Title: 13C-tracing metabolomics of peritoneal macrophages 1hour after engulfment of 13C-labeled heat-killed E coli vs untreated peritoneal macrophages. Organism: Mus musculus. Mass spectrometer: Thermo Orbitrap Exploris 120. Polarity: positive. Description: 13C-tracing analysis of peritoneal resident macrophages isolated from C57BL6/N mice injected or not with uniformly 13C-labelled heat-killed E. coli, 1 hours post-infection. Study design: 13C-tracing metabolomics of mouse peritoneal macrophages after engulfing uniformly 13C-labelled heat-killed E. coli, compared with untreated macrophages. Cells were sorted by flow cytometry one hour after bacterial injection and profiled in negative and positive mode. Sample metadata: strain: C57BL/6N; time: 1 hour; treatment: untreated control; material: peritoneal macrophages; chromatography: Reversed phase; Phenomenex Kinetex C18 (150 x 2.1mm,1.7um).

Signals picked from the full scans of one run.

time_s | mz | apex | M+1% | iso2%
206 | 99.014 | 1.4e5 | - | -
206 | 89.507 | 1.4e6 | - | -
206 | 832.636 | 9.9e4 | - | -
208 | 90.008 | 9.3e4 | - | -
208 | 217.105 | 1.1e5 | - | -
209 | 110.071 | 9.2e5 | - | -
210 | 90.008 | 6.5e4 | - | -
210 | 101.108 | 1.1e5 | - | -
210 | 700.557 | 1.3e5 | 48 | -
211 | 128.118 | 7.6e5 | - | -
211 | 126.103 | 7.0e5 | - | -
211 | 87.092 | 6.6e5 | - | -
211 | 97.076 | 5.8e5 | - | -
211 | 111.092 | 5.5e5 | 6 | -
211 | 99.056 | 5.1e5 | - | -
211 | 175.098 | 9.0e4 | - | -
212 | 110.071 | 8.4e5 | 5 | -
212 | 179.129 | 2.1e5 | - | -
212 | 177.113 | 1.9e5 | - | -
212 | 181.145 | 1.8e5 | - | -
212 | 180.124 | 1.6e5 | - | -
212 | 656.531 | 1.4e5 | - | -
212 | 208.156 | 1.4e5 | - | -
212 | 191.129 | 9.5e4 | - | -
212 | 220.156 | 8.9e4 | - | -
212 | 235.166 | 8.0e4 | - | -
212 | 221.151 | 7.5e4 | - | -
212 | 164.118 | 7.2e4 | - | -
212 | 183.160 | 7.2e4 | - | -
212 | 195.160 | 6.3e4 | - | -
212 | 189.113 | 6.3e4 | - | -
212 | 90.008 | 7.8e4 | - | -
213 | 111.020 | 7.0e5 | - | -
213 | 99.014 | 1.1e5 | - | -
213 | 284.295 | 9.3e4 | - | -
213 | 546.488 | 4.0e5 | 42 | 9
213 | 612.505 | 1.2e5 | 36 | -
214 | 421.265 | 6.1e4 | - | -
214 | 206.140 | 1.5e5 | - | -
214 | 119.082 | 8.2e4 | - | -
214 | 176.106 | 6.7e4 | - | -
214 | 128.118 | 1.1e6 | 7 | -
214 | 87.092 | 1.1e6 | - | -
214 | 126.103 | 1.1e6 | - | -
214 | 110.071 | 9.6e5 | - | -
214 | 97.076 | 8.5e5 | - | -
214 | 112.087 | 7.7e5 | - | -
214 | 111.092 | 7.4e5 | - | -
214 | 153.113 | 6.9e5 | 8 | -
214 | 101.071 | 6.4e5 | - | -
214 | 167.129 | 4.0e5 | - | -
214 | 113.108 | 2.7e5 | - | -
214 | 140.118 | 2.6e5 | - | -
214 | 129.066 | 2.2e5 | - | -
214 | 131.082 | 2.1e5 | - | -
214 | 169.145 | 2.0e5 | - | -
214 | 192.124 | 1.9e5 | - | -
214 | 152.118 | 1.7e5 | - | -
214 | 103.087 | 1.2e5 | - | -
214 | 139.098 | 9.1e4 | - | -
215 | 122.071 | 3.9e5 | - | -
215 | 194.140 | 2.0e5 | - | -
215 | 88.076 | 1.7e5 | - | -
215 | 568.479 | 1.1e5 | - | -
215 | 129.102 | 8.9e4 | - | -
215 | 99.014 | 1.3e5 | - | -
215 | 90.008 | 8.4e4 | - | -
216 | 776.233 | 2.6e5 | 59 | 43
216 | 524.452 | 1.0e5 | - | -
216 | 781.188 | 9.7e4 | 65 | 44
216 | 760.201 | 7.7e4 | - | -
216 | 161.082 | 2.0e5 | - | -
216 | 930.227 | 1.6e5 | 74 | -
216 | 175.097 | 1.4e5 | - | -
216 | 705.590 | 8.7e4 | - | -
216 | 217.120 | 6.4e4 | - | -
217 | 124.087 | 1.0e6 | - | -
217 | 113.071 | 6.6e5 | - | -
217 | 163.098 | 5.2e5 | - | -
217 | 167.129 | 4.4e5 | - | -
217 | 151.098 | 4.4e5 | - | -
217 | 165.113 | 4.2e5 | - | -
217 | 138.103 | 3.6e5 | - | -
217 | 155.129 | 3.2e5 | - | -
217 | 169.145 | 2.9e5 | - | -
217 | 365.320 | 2.8e5 | 33 | -
217 | 194.140 | 2.3e5 | - | -
217 | 149.082 | 2.2e5 | - | -
217 | 179.129 | 2.1e5 | - | -
217 | 192.124 | 1.9e5 | - | -
217 | 177.113 | 1.8e5 | - | -
217 | 114.103 | 1.7e5 | - | -
217 | 178.109 | 1.5e5 | - | -
217 | 181.145 | 1.5e5 | - | -
217 | 206.140 | 1.5e5 | - | -
217 | 154.134 | 1.4e5 | - | -
217 | 150.103 | 1.4e5 | - | -
217 | 180.124 | 1.3e5 | - | -
217 | 190.109 | 1.3e5 | - | -
217 | 196.156 | 1.1e5 | - | -
217 | 202.109 | 1.0e5 | - | -
217 | 166.134 | 1.0e5 | - | -
217 | 191.129 | 9.5e4 | - | -
217 | 167.093 | 9.1e4 | - | -
217 | 220.156 | 8.6e4 | - | -
217 | 176.093 | 8.6e4 | - | -
217 | 193.145 | 7.9e4 | - | -
217 | 166.098 | 7.6e4 | - | -
217 | 188.093 | 7.3e4 | - | -
217 | 235.167 | 6.7e4 | - | -
217 | 233.151 | 6.5e4 | - | -
217 | 218.140 | 6.1e4 | - | -
217 | 480.426 | 7.9e4 | - | -
218 | 70.065 | 1.6e5 | - | -
218 | 68.993 | 6.2e4 | - | -
218 | 125.107 | 1.7e5 | - | -
218 | 129.122 | 7.9e4 | - | -
218 | 929.226 | 1.7e5 | - | -
218 | 144.986 | 6.2e4 | - | -
219 | 154.098 | 7.8e4 | - | -
219 | 99.014 | 1.2e5 | - | -
220 | 111.020 | 8.1e5 | - | -
220 | 158.096 | 1.1e5 | - | -
220 | 705.591 | 6.5e4 | - | -
220 | 924.271 | 5.0e5 | 83 | 78
220 | 542.121 | 4.4e5 | - | -
220 | 519.139 | 2.8e5 | 46 | -
220 | 543.117 | 2.8e5 | - | -
220 | 700.235 | 8.3e4 | - | -
220 | 299.062 | 7.9e4 | - | -
220 | 100.112 | 9.7e4 | - | -
220 | 111.522 | 8.9e4 | - | -
220 | 680.481 | 8.4e4 | - | -
220 | 110.071 | 9.2e5 | - | -
221 | 541.159 | 2.0e5 | - | -
221 | 790.575 | 1.4e5 | 43 | -
221 | 544.118 | 8.9e4 | - | -
221 | 730.527 | 6.5e4 | - | -
221 | 281.053 | 6.3e4 | - | -
221 | 541.121 | 1.0e6 | - | -
221 | 830.569 | 9.1e4 | 54 | -
221 | 521.136 | 8.5e4 | - | -
221 | 689.497 | 7.4e4 | - | -
221 | 134.042 | 7.0e4 | - | -
221 | 112.519 | 6.1e4 | - | -
221 | 148.087 | 7.9e4 | - | -
221 | 503.108 | 7.5e4 | - | -
221 | 87.092 | 1.5e6 | - | -
221 | 126.103 | 1.5e6 | 5 | -
221 | 113.071 | 1.4e6 | - | -
221 | 101.071 | 1.1e6 | - | -
221 | 97.076 | 1.0e6 | - | -
221 | 111.092 | 9.8e5 | - | -
221 | 112.087 | 9.2e5 | - | -
221 | 540.160 | 6.7e5 | - | -
221 | 122.071 | 5.4e5 | - | -
221 | 123.079 | 5.0e5 | - | -
221 | 101.035 | 4.8e5 | - | -
221 | 151.098 | 4.1e5 | - | -
221 | 140.082 | 4.1e5 | - | -
221 | 138.103 | 3.5e5 | - | -
221 | 129.066 | 3.5e5 | - | -
221 | 99.092 | 3.4e5 | - | -
221 | 136.087 | 3.4e5 | - | -
221 | 131.082 | 3.3e5 | - | -
221 | 140.118 | 2.8e5 | - | -
221 | 113.108 | 2.8e5 | - | -
221 | 115.050 | 2.6e5 | - | -
221 | 95.061 | 2.6e5 | - | -
221 | 125.108 | 1.9e5 | - | -
221 | 536.144 | 1.8e5 | 37 | -
221 | 142.098 | 1.8e5 | - | -
221 | 109.076 | 1.7e5 | - | -
221 | 70.065 | 1.7e5 | - | -
221 | 114.103 | 1.6e5 | - | -
221 | 74.060 | 1.6e5 | - | -
221 | 101.108 | 1.6e5 | - | -
221 | 107.061 | 1.5e5 | - | -
221 | 103.087 | 1.4e5 | - | -
221 | 115.087 | 1.4e5 | - | -
221 | 76.039 | 1.4e5 | - | -
221 | 125.071 | 1.3e5 | - | -
221 | 98.071 | 1.3e5 | - | -
221 | 170.092 | 1.2e5 | - | -
221 | 108.068 | 1.1e5 | - | -
221 | 72.081 | 1.1e5 | - | -
221 | 142.134 | 9.7e4 | - | -
221 | 138.066 | 8.8e4 | - | -
221 | 154.098 | 7.8e4 | - | -
221 | 175.098 | 7.2e4 | - | -
221 | 82.053 | 6.1e4 | - | -
221 | 156.077 | 6.1e4 | - | -
222 | 107.967 | 1.3e5 | - | -
222 | 84.081 | 1.0e5 | - | -
222 | 818.605 | 9.6e4 | - | -
222 | 772.275 | 7.4e4 | - | -
222 | 291.193 | 6.1e4 | - | -
222 | 557.095 | 1.8e5 | - | -
222 | 179.093 | 1.5e5 | - | -
222 | 564.197 | 8.8e4 | - | -
